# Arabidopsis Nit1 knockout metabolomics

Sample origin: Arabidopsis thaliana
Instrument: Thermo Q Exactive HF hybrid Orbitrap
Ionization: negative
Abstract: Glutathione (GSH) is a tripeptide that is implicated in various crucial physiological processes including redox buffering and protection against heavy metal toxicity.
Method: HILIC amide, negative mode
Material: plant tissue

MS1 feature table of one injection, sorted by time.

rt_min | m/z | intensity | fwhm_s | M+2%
9.41 | 135.048 | 1.1e6 | 4 | -
9.41 | 96.968 | 1.1e6 | 4 | -
9.41 | 236.100 | 8.5e5 | 3 | 14
9.41 | 101.023 | 5.8e5 | 6 | -
9.41 | 89.023 | 4.0e5 | 3 | -
9.41 | 347.217 | 3.6e5 | 2 | -
9.41 | 584.325 | 3.5e5 | 2 | 45
9.41 | 174.101 | 3.2e5 | 2 | -
9.41 | 241.092 | 3.1e5 | 3 | -
9.41 | 356.171 | 2.5e5 | 3 | -
9.41 | 299.096 | 2.4e5 | 3 | -
9.41 | 410.212 | 2.1e5 | 2 | -
9.41 | 217.008 | 7.4e5 | 5 | -
9.41 | 133.007 | 2.2e5 | 16 | -
9.41 | 258.082 | 2.1e5 | 3 | -
9.45 | 566.158 | 2.0e6 | 2 | 6
9.45 | 549.168 | 1.6e6 | 2 | 6
9.45 | 147.029 | 9.3e5 | 21 | -
9.45 | 101.023 | 6.6e5 | 2 | -
9.45 | 89.023 | 3.8e5 | 3 | -
9.45 | 601.140 | 2.2e5 | 2 | -
9.48 | 145.097 | 1.7e6 | 2 | -
9.48 | 96.968 | 8.8e5 | 2 | -
9.48 | 154.061 | 3.7e5 | 5 | -
9.49 | 241.012 | 9.2e5 | 3 | -
9.50 | 96.968 | 8.9e5 | 6 | -
9.51 | 191.019 | 3.3e6 | 23 | -
9.51 | 207.014 | 5.4e5 | 8 | -
9.51 | 89.023 | 4.1e5 | 3 | -
9.51 | 334.126 | 4.0e5 | 2 | -
9.51 | 344.001 | 2.9e5 | 3 | -
9.52 | 273.038 | 6.6e5 | 2 | -
9.53 | 131.082 | 4.0e5 | 3 | -
9.54 | 89.023 | 3.8e5 | 2 | -
9.56 | 112.985 | 5.4e5 | 2 | -
9.58 | 89.023 | 3.6e5 | 4 | -
9.58 | 280.029 | 2.4e5 | 14 | -
9.59 | 217.992 | 9.0e5 | 17 | -
9.59 | 112.984 | 6.5e5 | 3 | -
9.59 | 135.048 | 3.5e5 | 10 | -
9.59 | 566.158 | 3.4e5 | 2 | -
9.62 | 258.039 | 2.0e6 | 3 | -
9.62 | 96.969 | 5.3e5 | 3 | -
9.62 | 89.023 | 3.3e5 | 8 | -
9.64 | 342.088 | 1.0e6 | 2 | 5
9.65 | 404.105 | 2.7e6 | 2 | 3
9.65 | 276.989 | 1.1e6 | 3 | 2
9.65 | 387.115 | 9.4e5 | 2 | 3
9.65 | 341.109 | 3.3e5 | 2 | -
9.66 | 260.089 | 4.8e5 | 2 | -
9.66 | 536.148 | 3.5e5 | 2 | -
9.67 | 115.003 | 1.3e6 | 4 | -
9.68 | 419.107 | 3.1e5 | 3 | 9
9.69 | 134.017 | 9.8e5 | 2 | -
9.69 | 566.158 | 2.4e5 | 4 | -
9.70 | 289.033 | 6.6e5 | 5 | -
9.70 | 112.985 | 5.1e5 | 2 | -
9.70 | 146.045 | 2.2e5 | 7 | -
9.71 | 254.016 | 5.6e5 | 20 | -
9.71 | 245.895 | 4.0e5 | 6 | -
9.72 | 243.899 | 1.1e6 | 6 | -
9.72 | 134.017 | 1.1e6 | 3 | -
9.72 | 101.023 | 6.5e5 | 23 | -
9.72 | 175.024 | 5.5e5 | 18 | -
9.72 | 305.045 | 5.5e5 | 11 | -
9.72 | 96.968 | 4.7e5 | 3 | -
9.72 | 248.922 | 3.2e5 | 17 | -
9.72 | 302.136 | 3.1e5 | 10 | -
9.72 | 174.955 | 2.9e5 | 22 | -
9.72 | 784.152 | 2.8e5 | 2 | -
9.72 | 250.018 | 2.4e5 | 16 | -
9.72 | 133.042 | 2.1e5 | 5 | -
9.74 | 422.088 | 1.0e6 | 3 | 3
9.76 | 418.084 | 1.3e6 | 4 | 4
9.77 | 325.078 | 7.4e5 | 3 | -
9.77 | 275.125 | 2.1e5 | 2 | -
9.78 | 112.985 | 5.4e5 | 3 | -
9.78 | 500.102 | 3.4e6 | 2 | 8
9.78 | 134.017 | 9.6e5 | 3 | -
9.80 | 418.044 | 3.4e5 | 1 | -
9.80 | 100.932 | 3.1e5 | 4 | -
9.82 | 177.966 | 2.3e6 | 11 | -
9.82 | 86.993 | 1.5e6 | 8 | -
9.82 | 273.039 | 1.1e6 | 3 | -
9.82 | 162.980 | 6.1e5 | 8 | -
9.82 | 391.937 | 3.4e5 | 3 | -
9.82 | 275.041 | 3.3e5 | 3 | -
9.83 | 259.023 | 1.7e6 | 3 | -
9.83 | 272.977 | 1.2e6 | 7 | -
9.83 | 614.901 | 1.2e6 | 5 | 93
9.83 | 273.045 | 1.1e6 | 5 | -
9.83 | 102.988 | 9.8e5 | 6 | -
9.83 | 161.983 | 6.7e5 | 6 | -
9.83 | 68.490 | 5.5e5 | 8 | -
9.83 | 326.997 | 5.3e5 | 3 | -
9.83 | 474.923 | 5.0e5 | 4 | -
9.83 | 159.530 | 4.9e5 | 3 | -
9.83 | 730.882 | 4.3e5 | 4 | 34
9.83 | 158.429 | 4.3e5 | 3 | -
9.83 | 68.740 | 3.6e5 | 7 | -
9.83 | 72.995 | 3.4e5 | 3 | -
9.83 | 360.942 | 3.0e5 | 7 | -
9.83 | 271.725 | 2.8e5 | 3 | -
9.83 | 274.202 | 2.6e5 | 3 | -
9.83 | 401.035 | 1.3e6 | 2 | -
9.83 | 515.015 | 8.4e5 | 2 | -
9.83 | 447.040 | 7.3e5 | 2 | -
9.83 | 148.949 | 4.1e5 | 9 | -
9.83 | 71.998 | 3.1e5 | 3 | -
9.84 | 70.997 | 2.0e6 | 8 | -
9.84 | 276.961 | 1.4e6 | 5 | -
9.84 | 588.905 | 3.9e5 | 2 | -
9.84 | 96.735 | 3.5e5 | 4 | -
9.84 | 273.946 | 2.8e5 | 5 | -
9.85 | 390.934 | 1.5e6 | 6 | -
9.86 | 158.984 | 1.9e6 | 9 | -
9.86 | 161.979 | 1.7e6 | 8 | -
9.86 | 159.016 | 1.3e6 | 5 | -
9.86 | 273.876 | 3.0e5 | 4 | -
9.86 | 150.946 | 2.6e5 | 5 | -
9.86 | 68.239 | 2.2e6 | 7 | -
9.86 | 503.919 | 2.1e6 | 6 | -
9.86 | 68.241 | 1.2e6 | 7 | -
9.86 | 158.988 | 1.1e6 | 8 | -
9.86 | 504.917 | 1.0e6 | 6 | -
9.86 | 472.925 | 7.1e5 | 5 | -
9.86 | 68.739 | 6.4e5 | 8 | -
9.86 | 147.973 | 6.3e5 | 6 | -
9.86 | 358.945 | 5.4e5 | 4 | -
9.86 | 274.939 | 4.6e5 | 6 | -
9.86 | 473.926 | 4.3e5 | 4 | -
9.86 | 618.899 | 4.0e5 | 5 | -
9.86 | 586.906 | 3.5e5 | 4 | -
9.86 | 275.038 | 3.4e5 | 3 | -
9.86 | 274.041 | 3.4e5 | 4 | -
9.86 | 156.558 | 3.4e5 | 7 | -
9.86 | 359.946 | 3.1e5 | 4 | -
9.86 | 728.882 | 2.6e5 | 3 | -
9.87 | 158.965 | 6.1e5 | 5 | -
9.87 | 303.912 | 3.5e5 | 3 | -
9.87 | 161.455 | 3.0e5 | 4 | -
9.88 | 159.942 | 2.8e5 | 7 | -
9.88 | 189.931 | 2.2e5 | 4 | -
9.89 | 160.937 | 3.6e5 | 6 | -
9.90 | 115.988 | 3.0e6 | 5 | -
9.90 | 177.972 | 3.1e5 | 3 | -
9.90 | 87.993 | 2.3e5 | 8 | -
9.90 | 161.014 | 2.7e5 | 6 | -
9.90 | 115.011 | 2.1e5 | 3 | -
9.91 | 158.944 | 8.6e5 | 4 | -
9.91 | 272.883 | 3.4e5 | 3 | -
9.92 | 91.002 | 1.8e6 | 3 | -
9.92 | 158.940 | 1.2e6 | 5 | -
9.92 | 272.873 | 3.5e5 | 3 | -
9.92 | 226.966 | 2.7e5 | 13 | -
9.93 | 518.911 | 3.0e5 | 4 | -
9.93 | 158.428 | 2.4e5 | 3 | -
9.93 | 403.930 | 1.5e6 | 7 | -
9.93 | 293.944 | 9.0e5 | 7 | -
9.93 | 405.927 | 7.4e5 | 5 | -
9.93 | 131.978 | 6.5e5 | 11 | -
9.93 | 72.487 | 5.9e5 | 8 | -
9.93 | 401.053 | 5.0e5 | 4 | -
9.93 | 263.952 | 2.5e5 | 3 | -
9.94 | 262.930 | 1.1e6 | 8 | 57
9.94 | 261.954 | 9.1e5 | 3 | -
9.94 | 404.931 | 7.0e5 | 7 | -
9.94 | 517.911 | 4.7e5 | 7 | -
9.94 | 72.488 | 3.2e5 | 10 | -
9.94 | 519.908 | 2.5e5 | 3 | -
9.94 | 177.972 | 2.3e5 | 4 | -
9.95 | 96.959 | 2.4e5 | 2 | -
10.00 | 418.043 | 5.8e5 | 4 | -
10.00 | 133.013 | 5.6e5 | 8 | -
10.00 | 100.932 | 3.8e5 | 14 | -
10.01 | 302.136 | 1.8e6 | 3 | -
10.01 | 324.106 | 2.9e5 | 3 | -
10.01 | 173.925 | 2.2e5 | 11 | -
10.02 | 279.920 | 7.8e5 | 7 | 51
10.02 | 165.939 | 5.5e5 | 6 | -
10.02 | 310.934 | 2.8e5 | 6 | -
10.02 | 164.963 | 2.8e5 | 5 | 21
10.02 | 278.945 | 2.3e5 | 6 | -
10.03 | 182.929 | 1.0e6 | 7 | 44
10.03 | 148.968 | 6.5e5 | 5 | 13
10.04 | 132.029 | 2.6e5 | 13 | -
10.05 | 101.023 | 5.4e5 | 4 | -
10.05 | 112.936 | 2.4e5 | 6 | -
10.06 | 323.930 | 4.9e5 | 7 | -
10.06 | 112.984 | 4.4e5 | 9 | -
10.06 | 223.912 | 3.0e5 | 7 | -
10.06 | 165.040 | 2.9e5 | 12 | -
10.06 | 209.936 | 2.8e5 | 4 | -
10.07 | 160.982 | 3.0e5 | 4 | -
10.10 | 214.880 | 2.1e6 | 4 | -
10.10 | 91.002 | 2.0e6 | 10 | -
10.10 | 241.899 | 1.5e6 | 3 | -
10.10 | 240.902 | 1.3e6 | 4 | -
10.10 | 187.860 | 1.1e6 | 4 | -
10.10 | 213.883 | 9.5e5 | 4 | -
10.10 | 189.858 | 6.5e5 | 4 | -
10.10 | 216.877 | 6.5e5 | 3 | -
10.10 | 133.013 | 6.3e5 | 4 | -
10.10 | 254.015 | 5.0e5 | 8 | -
10.10 | 112.984 | 4.3e5 | 3 | -
10.10 | 215.880 | 2.9e5 | 6 | -
10.10 | 186.863 | 2.2e5 | 6 | -
10.11 | 197.852 | 4.6e5 | 3 | -
10.11 | 224.909 | 4.5e5 | 6 | -
10.11 | 195.855 | 3.6e5 | 3 | -
10.11 | 243.899 | 3.6e5 | 2 | -
10.11 | 168.886 | 3.5e5 | 4 | -
10.11 | 199.849 | 2.2e5 | 3 | -
10.12 | 208.936 | 3.2e6 | 1 | -
10.12 | 322.917 | 1.7e6 | 1 | -
10.12 | 197.889 | 3.8e5 | 7 | -
10.12 | 305.927 | 1.6e6 | 3 | -
10.12 | 86.974 | 2.1e5 | 2 | -
10.13 | 174.996 | 2.1e6 | 2 | -
10.14 | 174.912 | 3.1e6 | 2 | -
10.14 | 174.962 | 3.0e6 | 9 | -
10.14 | 418.895 | 1.7e6 | 8 | -
10.14 | 305.007 | 6.3e5 | 5 | -
10.14 | 174.320 | 4.2e5 | 4 | -
10.14 | 206.972 | 4.0e5 | 4 | -
10.14 | 420.893 | 2.5e5 | 8 | -
10.14 | 312.905 | 8.1e5 | 7 | -
10.14 | 86.975 | 5.8e5 | 3 | -
10.14 | 581.821 | 5.2e5 | 10 | -
10.14 | 309.911 | 4.8e5 | 8 | -
10.14 | 548.853 | 4.5e5 | 3 | -
10.14 | 195.938 | 4.1e5 | 4 | -
10.14 | 698.782 | 4.1e5 | 4 | -
10.14 | 611.145 | 2.9e5 | 2 | -
10.14 | 192.949 | 2.8e5 | 7 | -
10.14 | 695.291 | 2.7e5 | 2 | -
10.15 | 130.965 | 2.9e6 | 2 | -
10.15 | 629.810 | 2.1e6 | 7 | -
10.15 | 177.951 | 6.5e5 | 10 | -
10.15 | 630.311 | 4.9e5 | 4 | -
10.15 | 175.592 | 4.6e5 | 3 | -
10.15 | 172.160 | 3.6e5 | 4 | -
10.15 | 437.868 | 3.3e5 | 6 | -
10.15 | 452.866 | 2.8e5 | 7 | -
10.16 | 694.789 | 3.1e6 | 7 | 11
10.16 | 499.852 | 2.5e6 | 6 | 21
10.16 | 568.824 | 1.2e6 | 7 | -
10.16 | 824.748 | 1.2e6 | 7 | -
10.16 | 565.332 | 6.2e5 | 5 | -
10.16 | 62.759 | 5.0e5 | 6 | -
10.16 | 177.819 | 4.0e5 | 4 | -
10.16 | 303.454 | 2.4e5 | 4 | -
10.17 | 76.228 | 2.2e6 | 7 | -
10.17 | 76.230 | 1.2e6 | 7 | -
10.17 | 108.718 | 6.6e5 | 6 | -
10.17 | 567.808 | 5.1e5 | 4 | -
10.17 | 631.806 | 4.1e5 | 3 | -
10.17 | 108.720 | 3.5e5 | 6 | -
10.17 | 372.901 | 3.3e5 | 4 | -
10.17 | 311.525 | 2.6e5 | 4 | -
10.18 | 451.863 | 2.8e6 | 10 | -
10.18 | 241.012 | 1.7e6 | 2 | -
10.18 | 118.965 | 1.4e6 | 8 | -
10.18 | 649.002 | 1.0e6 | 2 | -
10.18 | 388.976 | 6.5e5 | 2 | -
10.18 | 500.353 | 6.2e5 | 4 | -
10.18 | 630.811 | 5.4e5 | 2 | -
10.18 | 172.163 | 5.4e5 | 9 | -
10.18 | 150.953 | 5.3e5 | 9 | -
10.18 | 177.816 | 5.2e5 | 5 | -
10.18 | 472.928 | 4.5e5 | 2 | -
10.18 | 430.952 | 3.3e5 | 2 | -
10.18 | 573.327 | 2.5e5 | 4 | -
10.19 | 570.787 | 2.1e6 | 3 | -
10.19 | 565.048 | 1.6e6 | 2 | -
10.19 | 182.945 | 1.0e6 | 9 | -
10.19 | 502.830 | 8.6e5 | 4 | -
10.19 | 437.851 | 5.8e5 | 3 | -
10.19 | 442.862 | 4.5e5 | 5 | -
10.19 | 700.745 | 3.8e5 | 2 | -
10.19 | 444.821 | 3.7e5 | 2 | -
10.19 | 314.864 | 3.7e5 | 3 | -
10.19 | 182.908 | 3.0e5 | 3 | -
10.19 | 193.950 | 2.5e5 | 6 | -
10.19 | 98.955 | 9.9e5 | 3 | -
10.19 | 278.880 | 5.8e5 | 2 | -
10.19 | 86.975 | 5.6e5 | 2 | -
10.19 | 164.926 | 3.5e5 | 11 | -
10.19 | 98.963 | 3.3e5 | 2 | -
10.19 | 375.850 | 2.8e5 | 2 | -
10.19 | 102.970 | 2.6e5 | 2 | -
10.19 | 163.951 | 2.5e5 | 7 | -
10.20 | 91.002 | 1.8e6 | 8 | -
10.21 | 242.944 | 3.0e5 | 23 | -
10.22 | 174.911 | 2.6e6 | 4 | -
10.22 | 235.926 | 4.0e5 | 10 | -
10.22 | 419.897 | 3.1e5 | 3 | -
10.22 | 508.346 | 3.0e5 | 7 | -
10.23 | 325.897 | 5.4e5 | 11 | -
10.23 | 323.900 | 2.3e5 | 3 | -
10.24 | 759.769 | 4.5e5 | 10 | -
10.24 | 174.322 | 4.4e5 | 3 | -
10.26 | 175.592 | 4.2e5 | 3 | -
10.26 | 222.899 | 4.1e5 | 5 | -
10.29 | 206.972 | 7.7e5 | 15 | -
10.29 | 100.932 | 3.6e5 | 14 | -
10.30 | 178.977 | 3.8e5 | 4 | -
10.30 | 129.935 | 2.6e5 | 9 | -
10.32 | 174.996 | 8.5e5 | 5 | -
10.35 | 173.926 | 3.0e5 | 14 | -
10.38 | 174.999 | 5.3e5 | 2 | -
10.39 | 174.915 | 4.6e5 | 4 | -
10.39 | 101.023 | 6.6e5 | 14 | -
10.39 | 225.897 | 2.2e5 | 12 | -
10.40 | 174.911 | 4.2e5 | 2 | -
10.40 | 175.968 | 4.1e5 | 21 | 14
10.40 | 207.918 | 3.0e5 | 21 | -
10.41 | 130.965 | 4.2e5 | 6 | -
10.45 | 322.917 | 7.8e5 | 18 | -
10.45 | 112.985 | 3.3e5 | 3 | -
10.45 | 174.948 | 2.5e5 | 7 | -
10.48 | 338.895 | 7.8e5 | 30 | -
10.48 | 101.023 | 6.0e5 | 10 | -
10.48 | 153.899 | 3.4e5 | 28 | -
10.48 | 133.013 | 3.1e5 | 18 | -
10.48 | 306.939 | 2.4e5 | 18 | 25
10.48 | 136.871 | 2.2e5 | 9 | -
10.49 | 128.034 | 1.7e6 | 28 | -
10.49 | 192.958 | 1.1e6 | 22 | 16
10.49 | 197.889 | 1.0e6 | 26 | -
10.49 | 199.886 | 3.3e5 | 25 | -
10.54 | 133.013 | 3.4e5 | 3 | -
10.65 | 96.968 | 2.3e5 | 24 | -
10.66 | 168.886 | 5.9e5 | 7 | -
10.66 | 146.961 | 4.9e5 | 3 | -
10.66 | 133.013 | 3.3e5 | 9 | -
10.70 | 96.968 | 2.1e5 | 3 | -
10.71 | 146.961 | 4.1e5 | 8 | -
10.71 | 170.833 | 5.7e5 | 26 | 50
10.71 | 160.841 | 4.6e5 | 33 | -
10.71 | 162.838 | 4.2e5 | 33 | -
10.71 | 168.836 | 3.7e5 | 25 | -
10.72 | 132.867 | 2.3e5 | 20 | -
10.77 | 96.968 | 2.3e5 | 7 | -
10.84 | 146.960 | 2.3e5 | 2 | -
10.85 | 133.013 | 3.7e5 | 8 | -
10.87 | 213.883 | 2.7e5 | 35 | -
10.87 | 143.864 | 2.6e5 | 139 | -
10.87 | 146.960 | 2.4e5 | 6 | -
10.90 | 133.013 | 4.6e5 | 2 | -
10.90 | 180.918 | 2.3e5 | 43 | -
10.98 | 133.013 | 5.9e5 | 10 | -
10.99 | 191.019 | 2.4e6 | 159 | -
10.99 | 224.909 | 1.3e6 | 53 | -
10.99 | 168.886 | 1.2e6 | 19 | -
10.99 | 96.968 | 2.4e5 | 2 | -
11.01 | 132.867 | 2.5e5 | 15 | -
11.01 | 185.865 | 2.4e5 | 138 | -
11.06 | 141.867 | 4.0e5 | 29 | -
11.06 | 197.852 | 1.4e6 | 66 | 48
11.06 | 191.855 | 4.1e5 | 141 | -
11.06 | 122.893 | 3.3e5 | 19 | -
11.06 | 201.847 | 2.6e5 | 59 | -
11.06 | 96.968 | 2.5e5 | 7 | -
11.06 | 132.867 | 2.3e5 | 9 | -
11.09 | 189.858 | 2.3e6 | 149 | -
11.09 | 195.855 | 1.1e6 | 66 | -
11.09 | 240.902 | 6.2e5 | 136 | -
11.10 | 141.867 | 4.1e5 | 23 | -
11.12 | 101.023 | 6.2e5 | 3 | -
11.13 | 103.919 | 2.4e5 | 9 | -
11.17 | 96.968 | 2.4e5 | 3 | -
11.23 | 128.034 | 1.7e6 | 21 | -
11.23 | 224.871 | 4.7e5 | 72 | -
11.23 | 132.867 | 2.3e5 | 3 | -
11.25 | 112.984 | 5.4e5 | 4 | -
11.29 | 132.867 | 2.5e5 | 5 | -
11.29 | 96.968 | 2.4e5 | 2 | -
11.33 | 122.893 | 3.8e5 | 12 | -
11.34 | 112.985 | 5.2e5 | 2 | -
11.34 | 96.968 | 2.3e5 | 4 | -
11.36 | 101.023 | 7.4e5 | 2 | -
11.38 | 222.874 | 5.5e5 | 76 | -
11.38 | 133.013 | 4.9e5 | 16 | -
11.39 | 96.968 | 2.6e5 | 4 | -
11.45 | 112.985 | 5.3e5 | 4 | -
11.47 | 141.867 | 3.1e5 | 3 | -
11.49 | 289.937 | 2.3e5 | 60 | -
11.49 | 256.955 | 2.3e5 | 70 | -
11.54 | 133.013 | 4.7e5 | 9 | -
11.54 | 96.968 | 2.7e5 | 11 | -
11.55 | 112.984 | 5.7e5 | 2 | -
11.56 | 101.023 | 7.7e5 | 13 | -
11.56 | 190.928 | 7.0e5 | 95 | -
11.56 | 133.013 | 5.3e5 | 5 | -
11.56 | 206.972 | 5.1e5 | 41 | -
11.56 | 242.899 | 4.7e5 | 84 | -
11.56 | 132.867 | 2.9e5 | 18 | -
11.56 | 226.869 | 2.6e5 | 70 | -
11.59 | 112.984 | 5.9e5 | 2 | 2
